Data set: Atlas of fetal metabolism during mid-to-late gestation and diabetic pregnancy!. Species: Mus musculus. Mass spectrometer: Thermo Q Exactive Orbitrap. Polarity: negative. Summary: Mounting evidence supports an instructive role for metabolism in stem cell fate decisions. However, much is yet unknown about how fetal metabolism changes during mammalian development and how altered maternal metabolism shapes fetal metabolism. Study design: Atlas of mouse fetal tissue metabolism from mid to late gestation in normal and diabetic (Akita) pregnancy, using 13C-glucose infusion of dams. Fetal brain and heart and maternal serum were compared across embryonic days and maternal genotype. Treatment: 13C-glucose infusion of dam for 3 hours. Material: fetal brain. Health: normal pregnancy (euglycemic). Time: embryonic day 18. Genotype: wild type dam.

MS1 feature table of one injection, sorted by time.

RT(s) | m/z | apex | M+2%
26 | 184.988 | 3.2e4 | -
26 | 167.051 | 2.3e4 | -
29 | 184.975 | 1.1e4 | -
33 | 166.038 | 1.5e4 | -
39 | 182.896 | 4.9e4 | -
43 | 166.075 | 3.1e4 | -
53 | 183.002 | 1.1e4 | -
60 | 182.955 | 1.0e5 | -
63 | 166.030 | 3.5e4 | -
67 | 182.981 | 3.1e4 | -
67 | 166.064 | 1.9e4 | -
70 | 166.077 | 3.1e4 | -
73 | 182.998 | 2.1e4 | -
80 | 182.926 | 2.4e4 | -
80 | 184.892 | 1.5e4 | -
83 | 882.522 | 1.9e5 | -
83 | 865.496 | 1.7e5 | -
83 | 182.936 | 1.4e5 | -
83 | 832.507 | 1.1e5 | -
87 | 772.523 | 1.4e5 | -
87 | 810.524 | 1.4e5 | -
87 | 857.512 | 1.3e5 | -
87 | 722.507 | 1.2e5 | -
87 | 774.537 | 9.2e4 | -
87 | 760.484 | 7.5e4 | -
87 | 681.291 | 5.3e4 | -
89 | 892.564 | 1.9e5 | -
89 | 555.268 | 1.9e5 | -
89 | 894.578 | 1.5e5 | 30
89 | 814.517 | 1.5e5 | -
89 | 368.260 | 1.5e5 | -
89 | 267.090 | 1.4e5 | -
89 | 283.316 | 1.2e5 | -
89 | 313.076 | 1.2e5 | -
89 | 331.262 | 1.1e5 | -
89 | 359.142 | 1.1e5 | -
89 | 283.212 | 1.1e5 | -
89 | 838.517 | 9.8e4 | -
89 | 91.175 | 9.1e4 | -
89 | 309.172 | 8.6e4 | -
89 | 341.176 | 8.0e4 | -
89 | 367.355 | 7.7e4 | -
89 | 88.172 | 7.4e4 | -
89 | 329.246 | 6.9e4 | -
89 | 269.088 | 6.9e4 | -
89 | 431.134 | 6.2e4 | -
89 | 384.308 | 5.8e4 | -
89 | 90.951 | 5.6e4 | -
89 | 250.143 | 5.5e4 | -
89 | 564.340 | 4.8e4 | -
89 | 91.287 | 4.4e4 | -
89 | 297.277 | 4.3e4 | -
89 | 184.986 | 4.3e4 | -
89 | 688.487 | 3.0e4 | -
92 | 738.486 | 2.0e5 | -
92 | 88.061 | 1.7e5 | -
92 | 342.245 | 1.5e5 | -
92 | 305.246 | 1.4e5 | -
92 | 293.176 | 1.3e5 | -
92 | 299.257 | 1.3e5 | -
92 | 91.243 | 1.1e5 | -
92 | 248.078 | 9.8e4 | -
92 | 285.220 | 9.5e4 | -
92 | 335.150 | 8.7e4 | -
92 | 391.246 | 8.7e4 | -
92 | 295.121 | 7.8e4 | -
92 | 344.278 | 7.5e4 | -
92 | 483.270 | 7.3e4 | -
92 | 256.227 | 6.7e4 | -
92 | 345.127 | 6.7e4 | -
92 | 227.291 | 6.3e4 | -
92 | 362.234 | 6.3e4 | -
92 | 225.184 | 6.1e4 | -
92 | 337.328 | 5.9e4 | -
92 | 341.267 | 5.5e4 | -
92 | 267.231 | 4.9e4 | -
92 | 301.214 | 4.8e4 | -
92 | 87.837 | 4.8e4 | -
92 | 401.287 | 4.4e4 | -
92 | 84.946 | 4.1e4 | -
92 | 463.163 | 3.7e4 | -
95 | 357.298 | 2.0e5 | -
95 | 280.237 | 1.8e5 | -
95 | 298.236 | 1.6e5 | -
95 | 271.225 | 1.5e5 | -
95 | 255.245 | 1.4e5 | -
95 | 336.325 | 1.4e5 | -
95 | 283.208 | 1.0e5 | -
95 | 329.267 | 9.5e4 | -
95 | 278.194 | 8.2e4 | -
95 | 313.236 | 7.8e4 | -
95 | 183.009 | 7.2e4 | -
95 | 70.316 | 7.1e4 | -
95 | 291.122 | 6.8e4 | -
95 | 197.152 | 6.5e4 | -
95 | 536.500 | 6.0e4 | -
95 | 255.192 | 6.0e4 | -
95 | 88.059 | 5.4e4 | -
95 | 294.278 | 5.4e4 | -
95 | 70.816 | 5.2e4 | -
